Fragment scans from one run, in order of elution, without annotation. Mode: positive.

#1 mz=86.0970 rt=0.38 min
84.9639 15
86.0588 61
86.0958 100

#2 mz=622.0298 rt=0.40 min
132.9903 4
154.9685 7
191.9577 2
194.9631 2
227.9254 2
228.9110 4
236.9999 22
245.9356 2
246.9224 4
248.9151 3
250.9164 2
258.9774 2
268.9812 2
331.9537 3
349.9633 3
351.9616 3
438.9831 2
475.9884 2
477.9914 4
540.0066 13
558.0223 2
622.0299 100

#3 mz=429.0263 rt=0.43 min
132.9879 30
133.0678 3
151.0808 3
154.9683 6
166.9743 3
174.9694 4
215.0186 4
224.9216 3
235.0420 3
235.9648 3
236.9996 100
237.9985 11
239.0038 9
248.1571 3
258.9766 11
263.2154 3
267.1718 4
281.0011 3
302.9850 3
306.9702 7
395.0381 3
409.0220 3

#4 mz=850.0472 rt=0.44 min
188.9428 4
194.9610 4
203.0509 4
204.0649 4
210.9290 4
215.0210 6
228.9138 7
236.9582 6
248.9140 4
256.9611 6
288.0040 6
299.9393 5
359.9465 4
424.9485 4
451.9563 5
454.0515 4
494.9728 4
675.9792 7
808.0010 100
809.0011 25
810.0133 5
850.0460 12

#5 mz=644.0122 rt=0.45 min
109.0306 14
136.0760 12
154.9740 19
170.9465 25
176.9861 14
194.9627 24
200.9675 14
203.0571 27
237.0081 18
258.9812 35
277.9785 13
280.9594 23
282.9534 23
305.0312 17
370.9907 12
375.0586 14
402.0366 17
451.0152 36
472.9808 15
482.9945 13
503.6984 13
644.0158 100

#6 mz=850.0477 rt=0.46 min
203.0535 5
225.9406 3
228.9143 4
245.9377 5
256.9638 4
297.9276 4
299.9246 6
317.9384 8
319.9311 4
337.9812 4
403.9354 4
411.9347 4
420.9260 4
473.0001 5
635.9575 4
655.9908 5
675.9870 8
724.9368 4
807.9996 100
809.0020 17
810.0189 5
850.0483 30

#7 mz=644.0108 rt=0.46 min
154.9714 14
174.0405 6
191.9982 10
194.9608 9
212.9510 7
216.1150 8
222.0759 9
258.9788 16
320.0845 7
322.0781 7
327.9456 8
330.1221 9
341.0059 8
378.9370 6
396.9884 10
420.8722 7
450.9352 7
451.0036 14
462.0443 6
472.9811 12
637.8903 7
644.0202 100

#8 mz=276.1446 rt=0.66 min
86.0461 12
87.0327 14
88.0372 13
104.0511 14
114.0817 15
120.0768 15
141.0009 12
143.0528 14
149.0235 22
161.0715 16
164.1189 17
182.9963 11
192.0656 15
193.0386 16
197.0810 14
215.2071 15
248.1472 12
248.9930 12
249.0312 17
258.1327 47
267.0318 12
276.1426 100

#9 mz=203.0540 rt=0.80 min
84.9594 22
97.9694 25
99.0426 8
117.0675 7
118.9411 24
126.8682 7
136.9535 27
141.9604 39
142.9800 19
145.0159 19
145.0670 25
159.9717 49
160.9713 7
161.0159 9
162.9983 7
163.0266 27
177.9817 11
178.9989 7
179.0293 10
181.0381 7
187.1376 7
203.0532 100

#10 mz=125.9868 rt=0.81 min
78.9939 22
83.0120 11
84.9597 100
89.9364 8
99.0039 11
102.9688 16
106.9430 9
109.0278 11
120.9825 4
125.9873 8

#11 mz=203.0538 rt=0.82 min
84.9617 29
89.9395 8
97.9681 18
102.9566 8
112.9578 7
113.9636 25
115.9602 8
118.9443 26
131.0491 9
136.9533 16
141.9590 39
142.9780 11
145.0224 17
145.0670 58
159.9711 42
160.9717 17
160.9908 7
161.0147 11
163.0274 12
164.0340 9
181.0439 9
203.0544 100

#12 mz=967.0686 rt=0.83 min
185.0764 8
190.9579 7
203.0654 10
210.0652 8
217.1187 9
229.9215 8
262.8299 7
299.0757 7
318.9271 7
321.9204 9
357.0308 11
414.7770 8
452.0132 9
547.0061 7
596.9527 8
676.0087 7
677.9819 11
867.0082 8
921.3665 8
922.0049 100
922.9711 10
923.0201 25

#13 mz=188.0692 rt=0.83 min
84.9461 12
102.9468 16
115.0018 9
120.9848 10
125.9697 15
125.9866 24
127.9723 15
128.0176 19
128.9474 26
130.0874 16
134.9403 13
136.9992 13
145.9540 10
146.0670 16
151.0060 10
161.9646 16
163.0286 15
165.0651 14
177.9828 13
181.9807 11
183.9840 10
188.0723 100

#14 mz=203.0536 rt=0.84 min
84.9603 41
97.9685 10
102.9752 9
114.9398 11
116.9612 9
118.9415 31
125.9678 8
132.0985 8
133.0181 8
136.9543 23
141.9580 40
142.9589 17
145.0186 7
145.0684 37
148.9814 9
154.9711 9
158.1202 8
159.9701 71
174.0544 10
177.9841 16
197.0144 11
203.0498 100

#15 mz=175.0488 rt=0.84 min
83.0888 15
114.0679 21
118.9210 20
124.9989 15
137.0281 24
147.0011 23
155.9519 12
157.9725 12
158.0130 14
158.9942 5
165.0054 8
165.0276 16
175.0465 100

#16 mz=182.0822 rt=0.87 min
79.0232 13
91.0531 10
97.9682 56
102.9674 12
113.9634 17
123.0453 55
124.0441 13
127.0716 10
129.9510 13
136.0750 100
138.1670 11
141.0580 12
141.9599 98
147.0489 16
153.0121 10
156.1372 13
159.9720 83
163.0319 13
165.0575 45
167.0321 16
177.9848 23
182.0805 80

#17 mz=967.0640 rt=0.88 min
162.9547 9
196.0928 8
237.0031 18
250.9119 8
290.0358 10
294.7428 9
299.0485 10
331.0231 9
351.9568 12
391.9224 7
512.9204 9
583.1778 9
598.8910 12
629.8518 11
650.9830 7
689.8828 11
701.2634 16
747.5399 10
751.0033 9
770.9952 9
789.9586 8
922.0082 100

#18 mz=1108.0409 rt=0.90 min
120.0793 12
169.0490 11
182.0831 12
185.9629 10
187.0389 100
188.0725 41
191.0527 12
203.0487 12
210.0541 11
323.9965 12
337.1964 11
566.9672 11
651.6825 10
719.3703 12
743.0360 16
769.9684 10
804.1865 12
921.3405 11
922.0029 21
923.0055 30
943.9886 81
1050.9491 14

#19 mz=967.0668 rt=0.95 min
166.9511 8
242.0785 6
250.9300 7
342.9153 7
349.9871 6
393.9425 7
396.3863 8
406.8247 11
505.0376 7
516.0273 10
527.1160 6
528.9518 7
568.8137 8
577.5516 8
587.8218 7
622.0246 6
637.8215 7
677.9716 16
780.0385 6
922.0140 100
923.0098 18
923.9167 7

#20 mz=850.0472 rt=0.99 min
187.9490 2
210.0501 3
227.9308 5
228.9144 4
245.9328 3
246.9245 4
255.9547 3
296.2963 3
319.9347 3
411.9380 7
425.0320 2
452.9567 3
461.9820 3
522.9780 3
543.9578 6
648.6202 4
675.9848 7
807.8875 5
808.0005 100
809.0042 16
810.0098 4
850.0447 15

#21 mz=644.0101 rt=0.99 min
121.0873 12
186.9227 13
202.0144 13
203.0515 12
206.0535 13
244.1625 16
332.8339 9
360.0119 11
379.7704 10
386.0573 12
421.0270 14
428.8615 9
430.1152 9
465.0492 14
505.0698 12
511.5354 9
529.0256 10
554.0618 9
563.0271 18
606.8056 11
617.7977 10
644.0139 100

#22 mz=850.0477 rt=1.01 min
155.0023 3
210.0514 2
210.9207 3
228.0098 2
236.9734 3
248.9133 3
253.9822 2
258.9582 2
299.9267 4
396.9183 3
431.9385 3
449.9664 4
565.9640 4
655.9713 4
675.9793 7
695.0034 3
704.4417 2
807.2810 3
807.4876 3
807.9995 100
809.0071 14
850.0388 22

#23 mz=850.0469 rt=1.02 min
171.9802 2
175.9840 3
182.9961 2
227.9291 5
243.9449 4
245.9408 6
246.9199 4
256.9041 2
299.9260 7
339.9412 3
345.9411 3
411.9407 4
543.9442 2
577.0621 3
655.9628 4
675.9808 7
775.6109 3
808.0011 100
808.9451 3
809.0193 14
810.0140 8
850.0545 23

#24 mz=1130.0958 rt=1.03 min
136.0553 3
136.0748 10
163.0858 8
166.0899 3
170.9413 3
174.0579 5
191.0668 4
192.0668 16
193.0691 8
209.0931 100
210.0510 3
210.0951 13
229.9232 3
280.9574 3
473.5691 5
630.4850 3
644.8625 4
779.9285 3
922.0058 6
922.8809 3
943.9805 5
945.0076 4

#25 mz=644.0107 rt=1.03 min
150.0522 9
278.0211 6
290.9405 10
304.0129 9
319.1565 10
352.7711 6
382.0468 9
393.2003 8
404.0315 8
406.0322 11
430.9295 10
439.0046 8
442.9220 6
492.9135 8
534.9230 8
538.9115 7
545.1033 8
573.2402 8
586.0468 6
597.1073 9
625.0705 8
644.0099 100

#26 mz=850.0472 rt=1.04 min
175.9866 3
203.0585 4
234.9700 4
245.9365 6
248.9203 6
268.9301 3
299.9260 7
319.9339 5
330.3333 3
350.9803 3
431.9569 3
432.9433 3
444.9667 3
472.9503 3
543.9949 3
579.1495 4
655.9777 3
725.6627 3
807.8558 4
808.0008 100
809.0067 22
850.0480 27

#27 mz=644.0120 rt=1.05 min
113.0241 8
176.0179 10
301.1326 6
356.0814 10
420.9464 4
455.2602 6
481.9569 5
483.0386 7
486.5889 9
511.0064 8
549.5539 9
555.9391 9
593.7522 4
606.6850 10
624.7716 11
644.0146 100

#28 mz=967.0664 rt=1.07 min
188.0715 13
203.0413 12
210.0454 18
236.9608 13
245.9354 14
261.0181 12
308.0153 12
319.9312 13
376.0121 13
413.9400 13
417.0547 11
451.9543 12
453.9371 12
497.8168 12
656.0071 12
809.3858 12
905.0521 14
921.9314 17
922.0063 100
923.0076 33
924.0125 12
963.0031 13

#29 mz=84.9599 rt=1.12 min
84.0839 28
84.9607 100
85.0845 13

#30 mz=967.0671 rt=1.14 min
114.0667 7
154.9983 7
166.0834 7
208.9669 6
229.9284 11
238.9540 7
239.9178 7
321.9245 7
391.9044 6
452.9376 6
454.9458 8
484.0155 11
496.9054 9
607.5164 7
609.7808 7
675.0091 8
677.9669 7
705.9717 7
719.6444 7
864.8757 7
922.0065 100
922.9985 18

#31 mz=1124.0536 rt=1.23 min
139.8448 9
201.0722 8
203.0557 100
204.0582 8
205.0503 8
209.0858 16
221.0630 14
344.8521 7
525.1024 7
565.9597 8
571.5056 8
668.0273 8
675.9167 8
693.9202 8
710.8187 7
789.8382 7
922.0128 20
943.9929 93
944.9670 13
945.0095 13
945.9968 9
1057.9226 8

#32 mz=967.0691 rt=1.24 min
185.9445 11
227.9348 9
240.9789 9
267.0077 10
300.0453 11
342.8279 8
362.9348 11
500.9879 13
655.9784 9
666.6533 7
677.9727 7
678.0648 11
711.7525 8
718.2965 8
736.8642 8
776.8925 8
783.8714 10
789.9829 8
843.9959 9
922.0068 100
923.0232 43
949.9898 9

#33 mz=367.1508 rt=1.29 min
145.0356 12
147.9006 12
154.0717 13
157.0422 11
158.0978 17
174.9415 11
183.8714 14
184.0753 27
191.0310 12
200.0661 13
209.1100 11
230.0785 25
247.1101 36
250.0938 12
279.0926 12
313.1263 16
314.1065 21
332.1099 17
337.2145 24
349.1358 13
365.1129 13
367.1505 100

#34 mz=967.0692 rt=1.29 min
149.0451 11
175.9865 10
185.9448 8
188.9236 11
228.9218 14
239.0956 8
250.9129 9
282.0911 15
356.0638 9
375.9723 12
438.3190 12
454.9169 8
524.0168 8
622.6523 9
644.0384 9
671.8698 9
671.9501 8
680.8813 11
921.9993 100
922.8836 9
922.9926 13
924.0162 11

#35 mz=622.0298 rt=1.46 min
210.9233 2
227.9261 4
228.9100 2
229.9274 2
243.9432 2
245.9382 3
248.9182 3
267.9394 2
274.9263 2
289.9446 4
329.9566 2
331.9516 3
349.9680 3
371.9818 2
393.9711 3
413.9978 2
414.9616 2
455.9930 2
475.9953 4
540.0052 10
558.0107 3
622.0311 100

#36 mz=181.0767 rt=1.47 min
75.0460 13
97.9686 20
100.9919 13
113.9635 14
115.9825 8
116.9452 10
123.0436 16
129.9590 18
135.0582 11
136.0787 22
137.0580 12
137.0804 10
138.0671 11
139.0725 12
139.9622 20
140.0150 11
141.9600 100
157.9753 27
159.9710 41
177.9725 8
177.9863 10
181.0727 99

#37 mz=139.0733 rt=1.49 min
79.0180 23
81.0722 12
84.9516 12
88.0233 41
93.0444 11
95.0507 15
97.0651 16
103.9947 13
117.0505 11
127.0594 14
128.0548 18
139.0732 100

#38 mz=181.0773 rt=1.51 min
95.0795 15
97.9693 16
110.0761 18
112.9540 15
116.0675 19
116.9475 19
123.0416 28
134.0897 23
135.0688 15
136.0777 37
137.9905 16
138.0716 18
139.0353 18
139.0802 16
141.9580 100
149.0476 15
152.9903 16
156.1403 16
159.9512 21
159.9714 36
161.9944 19
163.0020 16

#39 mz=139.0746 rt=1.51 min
75.0108 16
79.0193 13
81.0692 13
88.0260 40
96.0269 20
97.0313 47
97.9673 7
97.9916 12
111.0059 10
124.0527 15
125.0624 17
128.0609 11
139.0731 100

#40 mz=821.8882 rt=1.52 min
213.9162 9
257.9410 19
301.9285 17
312.9532 11
339.9500 12
374.9872 41
375.9787 10
411.8324 13
449.0211 17
451.8433 11
465.9641 9
500.8804 39
528.8913 13
542.8930 20
560.9127 10
602.9012 15
639.7700 9
730.8078 13
779.8807 11
803.8738 100
804.8809 17
821.8853 45

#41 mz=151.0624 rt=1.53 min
86.9756 7
97.0271 11
104.0513 12
107.0470 14
110.0575 19
111.9632 9
119.9578 9
123.0422 24
132.0455 34
133.0473 32
133.1010 18
134.0534 18
137.0316 21
139.9842 12
145.0652 15
151.0621 100

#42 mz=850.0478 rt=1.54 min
149.9618 4
155.9817 3
165.9434 5
175.9903 7
188.0687 3
245.9359 9
247.9357 3
256.9689 4
299.9227 7
340.9296 3
429.9474 3
433.9904 3
451.9565 3
549.6674 3
563.9722 4
675.9744 6
683.4239 3
807.9213 4
808.0051 100
809.0072 18
810.0159 3
850.0538 12

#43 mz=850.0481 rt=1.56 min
164.9556 3
165.9389 4
166.9594 4
205.1002 5
219.9667 3
227.9228 5
257.9525 3
287.0135 3
359.9460 7
367.9961 3
373.0571 3
452.9398 5
474.0400 3
583.9709 5
651.2137 4
675.9802 6
693.9965 3
730.1426 5
807.9985 100
809.0093 16
809.9933 6
850.0493 25

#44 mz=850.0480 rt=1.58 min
173.9977 5
175.9895 4
188.0736 13
205.0994 7
227.0827 7
243.9434 6
245.9417 4
246.9251 5
248.9298 6
302.0247 5
388.9824 4
411.9708 5
452.0520 4
469.9590 5
493.0366 4
675.9810 8
693.9723 4
808.0031 100
809.0046 17
810.0182 8
834.2852 4
850.0426 19

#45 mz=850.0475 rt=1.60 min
143.0131 3
164.9585 5
185.0114 3
188.0735 11
205.1028 10
219.9885 4
245.9362 5
248.9156 6
319.9396 6
339.9332 4
357.9578 3
359.9466 4
391.9411 3
431.9427 6
452.9342 3
543.9553 5
583.9760 5
655.9543 4
675.9810 5
807.9998 100
808.9981 21
850.0461 23

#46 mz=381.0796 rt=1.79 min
104.0757 10
117.0580 10
159.1203 13
180.0021 11
194.9790 10
195.1065 7
199.0237 32
201.1088 7
207.0033 15
217.1353 8
230.0018 9
252.0999 11
273.1869 9
287.1137 10
294.0309 15
329.1181 10
333.0199 8
345.0534 11
352.0883 8
359.1371 8
370.4408 15
381.0779 100

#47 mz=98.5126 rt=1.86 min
77.9986 27
87.0042 69
88.0291 15
96.0091 100

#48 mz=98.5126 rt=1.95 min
77.9991 34
86.8981 25
87.0049 84
88.0046 35
96.0098 100
96.0671 26

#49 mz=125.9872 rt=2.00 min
84.9596 100
88.9897 12
96.0122 20
115.0524 13

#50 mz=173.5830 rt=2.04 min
102.9723 22
110.0573 13
111.0111 21
127.0773 20
131.9299 31
132.0027 18
133.0339 16
135.0491 18
137.0576 20
148.0634 22
149.9451 14
150.0142 21
155.0747 11
159.0240 21
161.0150 24
167.0745 100
168.0555 19

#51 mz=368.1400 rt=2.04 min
110.0686 17
132.9291 17
154.9778 17
178.0548 16
181.0139 17
194.9723 16
195.0629 17
195.1005 23
228.9614 13
231.0238 15
245.1224 16
262.9887 13
267.9979 21
298.8996 16
299.0072 27
301.0759 15
304.0073 18
306.9858 19
341.0882 17
353.1757 24
365.9153 15
368.1440 100

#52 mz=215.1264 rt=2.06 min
84.9592 7
91.0529 6
97.0253 9
100.9929 6
110.9796 7
144.9863 7
155.1100 8
158.9766 7
165.0114 13
172.9569 9
173.9513 8
174.9485 7
177.1099 8
179.0780 10
185.9294 7
193.0069 11
193.0393 22
197.0586 9
197.0765 6
199.0805 7
200.8304 6
215.1251 100

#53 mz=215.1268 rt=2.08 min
85.0270 6
90.9458 7
131.9315 7
139.0836 8
157.0324 5
163.9886 5
173.0174 5
173.9193 3
174.9908 5
176.9747 8
184.9589 3
188.9866 6
193.1173 9
193.9937 3
197.0764 6
200.1097 5
201.0341 9
205.0228 6
206.9434 7
215.1264 100

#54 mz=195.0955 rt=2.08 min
93.0710 7
121.0301 70
121.0603 12
135.0089 7
135.0447 9
137.0608 7
138.0647 13
139.0672 10
147.0931 7
149.0647 6
154.0246 7
157.0487 8
158.0428 6
159.0875 8
166.1274 7
177.0570 20
177.0845 5
177.1196 6
178.0590 8
179.0516 9
181.9320 6
195.0933 100

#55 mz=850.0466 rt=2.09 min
121.1523 3
164.9640 3
181.0256 2
206.0229 2
239.1176 2
245.9370 3
309.9868 3
316.9296 2
431.9427 3
511.8554 3
543.9639 4
567.2084 2
655.9739 5
675.9468 3
675.9832 3
767.8717 3
807.9161 2
808.0021 100
809.0095 18
810.0024 3
846.8072 3
850.0403 19

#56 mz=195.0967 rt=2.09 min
83.0856 8
102.9479 8
121.0286 22
127.9387 7
133.0899 10
133.9279 8
134.9991 12
135.0446 31
138.0660 7
148.9698 8
152.9483 7
153.0126 6
153.1211 8
155.9782 6
157.9301 6
165.0969 7
170.9789 6
177.9630 7
178.0537 10
184.9946 14
195.0955 100

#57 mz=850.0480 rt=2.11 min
86.0965 3
120.0817 4
175.9887 4
212.9141 5
232.9201 3
245.9358 7
247.9372 4
248.9187 4
299.9279 3
303.0510 3
431.9494 4
515.9554 4
543.9573 4
557.6840 3
563.9603 4
655.9786 3
675.9944 3
676.9861 6
693.6096 3
808.0029 100
808.9960 21
850.0411 19

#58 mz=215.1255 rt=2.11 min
84.9598 12
95.0869 12
100.9906 8
109.0629 8
130.0665 9
144.0891 17
147.9808 11
148.9688 9
153.0038 16
155.0908 8
155.1079 13
163.0761 10
172.9557 9
173.0124 7
173.0868 8
175.9087 9
175.9714 10
178.0068 8
182.0731 10
186.8869 10
190.9645 9
215.1264 100

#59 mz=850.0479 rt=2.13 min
107.9851 4
108.0416 5
157.0937 4
175.9928 5
247.9320 4
248.9182 6
258.9552 6
299.9292 6
431.9514 7
433.9220 4
460.8961 4
461.3086 4
481.1584 4
563.9639 5
565.1790 4
655.9702 6
675.9852 13
807.9240 7
808.0010 100
808.9968 39
847.3965 4
850.0470 16

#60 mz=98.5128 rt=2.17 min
78.0006 19
87.0036 100
96.0102 46
97.0013 17

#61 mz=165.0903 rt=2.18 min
84.9631 87
102.9468 83
107.0741 81
119.0873 79
120.0789 100
121.0312 83
122.0183 45
124.0882 64
124.9893 23
125.9855 83
135.0407 51
142.0672 64
143.9931 89
147.9586 79
148.1107 85
149.0807 81

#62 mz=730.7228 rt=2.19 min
83.0532 32
100.0762 69
144.1021 100
145.1055 18
162.1151 16
211.0356 19
242.0795 21
268.0605 16
307.1590 17
323.0559 25
370.9505 18
392.2195 16
550.6644 16
556.9012 19
558.5476 17
570.7094 16
600.5702 18
612.8719 18
667.7516 20
686.0257 18
727.9548 18
729.1893 23

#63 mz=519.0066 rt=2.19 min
147.0439 16
159.0404 12
244.0954 13
254.1542 11
259.9359 13
273.8413 14
276.9743 13
295.1337 12
301.0763 12
325.9880 11
332.1555 13
348.7449 11
356.0200 12
369.2052 15
382.0498 12
403.9574 12
475.2124 11
478.7427 13
498.4909 48
498.9863 13
507.5013 100
509.1559 12

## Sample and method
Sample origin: Homo sapiens
Acquired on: maXis 4G
Study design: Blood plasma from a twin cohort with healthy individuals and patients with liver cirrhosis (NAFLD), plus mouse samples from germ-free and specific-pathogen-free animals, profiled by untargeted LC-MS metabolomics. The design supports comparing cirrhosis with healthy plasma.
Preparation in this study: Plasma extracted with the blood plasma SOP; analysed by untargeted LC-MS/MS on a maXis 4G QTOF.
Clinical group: liver cirrhosis
Material: blood plasma
Data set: Nobel twin study blood plasma
